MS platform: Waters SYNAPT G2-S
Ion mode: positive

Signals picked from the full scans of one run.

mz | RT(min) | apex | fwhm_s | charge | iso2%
118.061 | 6.57 | 2.8e3 | 13 | - | -
146.092 | 6.62 | 6.6e4 | 6 | 1 | 1
344.206 | 6.62 | 4.2e3 | 5 | 1 | -
128.082 | 6.64 | 3.8e3 | 7 | 1 | -
592.296 | 6.64 | 3.8e3 | 5 | 1 | -
129.066 | 6.66 | 5.1e3 | 8 | 1 | -
226.107 | 6.69 | 2.2e4 | 7 | 1 | -
241.155 | 6.69 | 5.1e3 | 31 | - | -
156.102 | 6.69 | 3.3e3 | 7 | 1 | -
365.105 | 6.71 | 4.2e4 | 17 | 1 | 2
381.079 | 6.71 | 2.7e4 | 18 | 1 | 9
176.103 | 6.71 | 9.9e3 | 7 | 1 | -
127.039 | 6.71 | 5.0e3 | 12 | - | -
229.155 | 6.72 | 1.1e5 | 13 | 1 | -
270.064 | 6.72 | 7.1e3 | 7 | 1 | 9
145.050 | 6.72 | 5.1e3 | 12 | 1 | -
163.060 | 6.72 | 3.2e3 | 11 | - | -
301.150 | 6.80 | 8.9e3 | 7 | 1 | 6
295.129 | 6.82 | 8.5e3 | 6 | 1 | -
313.139 | 6.82 | 6.0e3 | 5 | 1 | -
284.171 | 6.82 | 5.4e3 | 7 | 1 | -
231.170 | 6.87 | 2.2e4 | 8 | 1 | -
160.108 | 6.89 | 8.3e3 | 15 | 1 | -
217.129 | 6.91 | 4.6e4 | 16 | 1 | -
200.103 | 6.91 | 3.1e3 | 16 | 1 | -
127.050 | 6.92 | 6.5e3 | 7 | - | -
259.092 | 6.92 | 4.0e3 | 7 | 1 | -
166.086 | 6.92 | 2.7e3 | 8 | - | -
345.092 | 6.96 | 3.4e3 | 6 | 1 | -
171.113 | 6.96 | 3.3e3 | 16 | - | -
146.118 | 6.98 | 2.4e4 | 16 | 1 | -
526.176 | 6.99 | 3.1e3 | 6 | 1 | -
169.061 | 7.04 | 7.6e3 | 10 | - | -
288.228 | 7.04 | 7.2e3 | 8 | 1 | -
203.139 | 7.04 | 6.6e3 | 10 | 1 | -
350.101 | 7.04 | 4.3e3 | 10 | - | -
535.088 | 7.04 | 3.2e3 | 20 | 1 | 21
453.143 | 7.04 | 2.8e3 | 20 | 1 | -
497.133 | 7.04 | 2.8e3 | 10 | 1 | -
176.128 | 7.06 | 7.6e3 | 7 | 1 | -
130.050 | 7.07 | 3.3e3 | 9 | 1 | -
160.133 | 7.14 | 1.6e5 | 8 | 1 | 1
101.060 | 7.14 | 1.4e4 | 14 | 1 | -
340.186 | 7.14 | 3.8e3 | 9 | 1 | -
407.185 | 7.14 | 3.6e3 | 6 | 1 | 10
170.092 | 7.18 | 1.9e4 | 14 | 1 | -
252.144 | 7.18 | 4.2e3 | 6 | - | -
294.145 | 7.19 | 1.0e4 | 7 | 1 | -
259.165 | 7.21 | 5.7e3 | 6 | 1 | -
145.050 | 7.23 | 5.8e3 | 19 | 1 | -
217.155 | 7.24 | 2.9e4 | 10 | 1 | 1
325.113 | 7.26 | 6.0e3 | 19 | 1 | 5
533.260 | 7.29 | 3.6e3 | 6 | 1 | -
258.110 | 7.31 | 4.1e4 | 8 | 1 | 2
104.107 | 7.31 | 1.4e4 | 10 | 1 | -
163.060 | 7.34 | 4.1e3 | 28 | 1 | -
168.066 | 7.34 | 2.9e3 | 5 | - | -
274.092 | 7.36 | 3.5e3 | 18 | 1 | -
281.150 | 7.38 | 1.1e4 | 7 | 1 | -
189.124 | 7.38 | 1.0e4 | 6 | 1 | -
168.077 | 7.38 | 6.5e3 | 8 | 1 | -
129.103 | 7.38 | 3.6e3 | 8 | 1 | -
316.176 | 7.39 | 3.4e3 | 6 | 1 | -
311.161 | 7.41 | 4.4e3 | 6 | 1 | -
393.169 | 7.41 | 2.7e3 | 4 | 1 | -
342.155 | 7.43 | 8.6e3 | 8 | 1 | 3
267.134 | 7.46 | 2.2e6 | 17 | 1 | 1
172.097 | 7.46 | 7.6e3 | 20 | 1 | -
130.086 | 7.46 | 7.2e3 | 19 | 1 | -
126.091 | 7.46 | 4.9e3 | 18 | 1 | -
249.124 | 7.46 | 2.7e3 | 18 | 1 | -
223.144 | 7.48 | 4.7e3 | 17 | 1 | -
225.124 | 7.48 | 4.2e3 | 9 | 1 | -
533.261 | 7.48 | 3.1e3 | 4 | 1 | -
365.105 | 7.53 | 2.2e4 | 25 | 1 | 3
318.191 | 7.53 | 1.2e4 | 5 | 1 | -
381.079 | 7.56 | 1.7e4 | 19 | 1 | 11
266.160 | 7.56 | 1.5e4 | 8 | - | -
353.134 | 7.56 | 3.9e3 | 8 | 1 | -
316.176 | 7.56 | 3.2e3 | 7 | - | -
296.161 | 7.58 | 2.7e3 | 8 | 1 | -
297.145 | 7.59 | 1.2e5 | 34 | 1 | 2
229.119 | 7.61 | 3.1e4 | 34 | 1 | 2
132.066 | 7.61 | 3.4e3 | 37 | - | -
182.082 | 7.63 | 4.3e4 | 5 | 1 | -
262.129 | 7.66 | 6.4e3 | 7 | 1 | -
229.131 | 7.66 | 3.6e3 | 9 | - | -
361.172 | 7.68 | 3.3e3 | 20 | - | -
196.097 | 7.70 | 2.3e4 | 6 | 1 | 1
304.176 | 7.75 | 4.4e4 | 5 | 1 | 2
156.102 | 7.75 | 6.4e3 | 10 | 1 | -
218.114 | 7.75 | 3.6e3 | 6 | - | -
422.144 | 7.76 | 6.8e3 | 7 | 1 | -
311.123 | 7.76 | 3.1e3 | 7 | 1 | -
392.134 | 7.78 | 1.8e4 | 6 | 1 | 4
226.108 | 7.83 | 7.2e3 | 36 | - | -
340.064 | 7.83 | 4.9e3 | 5 | 1 | 6
382.077 | 7.86 | 2.7e4 | 7 | - | -
289.150 | 7.86 | 1.5e4 | 7 | - | -
206.045 | 7.86 | 1.2e4 | 7 | 1 | -
283.042 | 7.86 | 5.6e3 | 7 | 1 | 11
261.145 | 7.86 | 3.6e3 | 7 | - | -
162.022 | 7.86 | 3.0e3 | 7 | - | -
248.113 | 7.88 | 2.2e4 | 19 | 1 | 2
256.082 | 7.90 | 6.2e3 | 6 | 1 | -
422.195 | 7.90 | 3.3e3 | 5 | - | -
291.158 | 7.90 | 3.1e3 | 7 | - | -
328.139 | 7.95 | 3.8e3 | 14 | 1 | -
334.186 | 7.96 | 7.2e3 | 5 | 1 | -
266.124 | 7.98 | 4.9e3 | 19 | - | -
212.053 | 7.98 | 4.0e3 | 6 | - | -
302.160 | 7.98 | 2.8e3 | 5 | - | -
382.077 | 8.00 | 3.8e4 | 5 | 1 | 2
286.140 | 8.00 | 1.9e4 | 19 | 1 | 16
206.045 | 8.00 | 1.6e4 | 5 | 1 | -
189.087 | 8.02 | 4.3e3 | 23 | - | -
305.077 | 8.02 | 3.6e3 | 5 | - | -
343.161 | 8.03 | 3.9e3 | 19 | 1 | -
241.130 | 8.07 | 1.8e4 | 7 | 1 | -
332.171 | 8.07 | 3.8e3 | 7 | 1 | -
212.053 | 8.13 | 5.0e3 | 6 | - | -
130.050 | 8.13 | 3.8e3 | 16 | 1 | -
290.160 | 8.15 | 4.6e4 | 6 | 1 | 2
314.124 | 8.16 | 9.9e3 | 16 | 1 | 5
138.091 | 8.16 | 2.8e3 | 16 | 1 | -
121.065 | 8.16 | 2.8e3 | 17 | - | -
255.134 | 8.22 | 7.6e4 | 8 | 1 | 1
210.113 | 8.22 | 6.8e3 | 8 | 1 | -
231.098 | 8.22 | 3.1e3 | 27 | - | -
284.044 | 8.25 | 2.1e4 | 5 | 1 | 4
266.033 | 8.25 | 9.9e3 | 5 | 1 | -
302.054 | 8.25 | 8.5e3 | 5 | 1 | -
356.134 | 8.28 | 5.3e3 | 12 | 1 | -
157.061 | 8.28 | 4.1e3 | 9 | - | -
276.144 | 8.30 | 6.5e4 | 5 | 1 | 2
262.129 | 8.30 | 2.6e4 | 7 | 1 | 2
175.071 | 8.30 | 1.0e4 | 8 | 1 | -
227.113 | 8.32 | 3.7e3 | 14 | 1 | -
270.064 | 8.34 | 5.2e3 | 9 | 1 | 7
259.141 | 8.34 | 3.9e3 | 7 | 1 | -
334.186 | 8.36 | 5.7e3 | 5 | 1 | -
223.119 | 8.38 | 3.0e3 | 5 | - | -
176.067 | 8.43 | 9.2e3 | 5 | 1 | -
252.073 | 8.43 | 5.3e3 | 4 | - | -
259.129 | 8.47 | 1.7e4 | 5 | 1 | -
213.124 | 8.47 | 6.9e3 | 6 | 1 | -
178.071 | 8.47 | 6.5e3 | 6 | 1 | -
114.055 | 8.47 | 4.3e3 | 6 | - | -
160.060 | 8.47 | 3.6e3 | 6 | - | -
453.125 | 8.50 | 3.6e4 | 13 | 1 | -
303.155 | 8.50 | 5.9e3 | 5 | 1 | -
365.174 | 8.52 | 3.4e4 | 6 | 1 | 6
277.093 | 8.52 | 5.8e3 | 12 | 1 | -
313.139 | 8.54 | 2.9e3 | 18 | 1 | -
183.065 | 8.55 | 3.7e3 | 5 | 1 | -
165.055 | 8.55 | 2.8e3 | 6 | - | -
306.155 | 8.57 | 9.3e3 | 5 | 1 | -
473.177 | 8.57 | 3.1e3 | 7 | - | -
467.250 | 8.59 | 3.2e4 | 5 | 1 | 5
348.070 | 8.59 | 4.1e3 | 5 | 1 | -
177.039 | 8.63 | 6.6e3 | 6 | - | -
391.027 | 8.63 | 3.9e3 | 6 | 1 | 12
375.053 | 8.63 | 3.7e3 | 6 | 1 | -
472.192 | 8.63 | 2.7e3 | 14 | 1 | -
384.115 | 8.65 | 4.8e3 | 5 | 1 | 6
205.082 | 8.65 | 4.0e3 | 7 | 1 | -
159.076 | 8.65 | 3.5e3 | 6 | 1 | -
298.053 | 8.68 | 1.1e4 | 6 | 1 | 9
245.113 | 8.68 | 8.0e3 | 4 | 1 | -
350.181 | 8.68 | 4.0e3 | 5 | 1 | -
212.055 | 8.68 | 2.8e3 | 5 | - | -
283.129 | 8.70 | 2.8e3 | 16 | 1 | -
261.144 | 8.72 | 3.0e4 | 5 | 1 | -
473.176 | 8.77 | 2.4e4 | 5 | 1 | 5
254.102 | 8.77 | 3.1e3 | 36 | - | -
351.158 | 8.80 | 8.3e3 | 7 | - | -
309.165 | 8.84 | 4.1e3 | 18 | 1 | -
248.113 | 8.84 | 3.2e3 | 9 | 1 | -
291.155 | 8.84 | 2.9e3 | 13 | - | -
191.066 | 8.90 | 9.8e3 | 5 | - | -
527.157 | 8.90 | 9.7e3 | 14 | 1 | 5
695.234 | 8.90 | 9.6e3 | 5 | 1 | 7
543.131 | 8.90 | 8.4e3 | 15 | 1 | 13
172.108 | 8.90 | 6.7e3 | 12 | 1 | -
241.031 | 8.90 | 6.0e3 | 8 | 1 | 9
271.104 | 8.90 | 4.7e3 | 11 | 1 | -
145.061 | 8.90 | 4.6e3 | 5 | - | -
332.156 | 8.90 | 3.8e3 | 8 | 1 | -
203.150 | 8.92 | 1.3e5 | 9 | 1 | 1
325.113 | 8.92 | 1.1e4 | 18 | 1 | 4
116.071 | 8.92 | 6.1e3 | 9 | 1 | -
158.129 | 8.92 | 5.4e3 | 9 | 1 | -
163.060 | 8.92 | 4.9e3 | 17 | 1 | -
145.050 | 8.92 | 3.2e3 | 20 | 1 | -
707.996 | 9.02 | 1.4e4 | 9 | 1 | 29
593.002 | 9.02 | 1.0e4 | 8 | 1 | 23
822.990 | 9.02 | 9.4e3 | 8 | 1 | 29
248.022 | 9.02 | 6.3e3 | 9 | - | -
478.008 | 9.02 | 5.4e3 | 9 | 1 | 21
363.015 | 9.02 | 5.0e3 | 8 | - | -
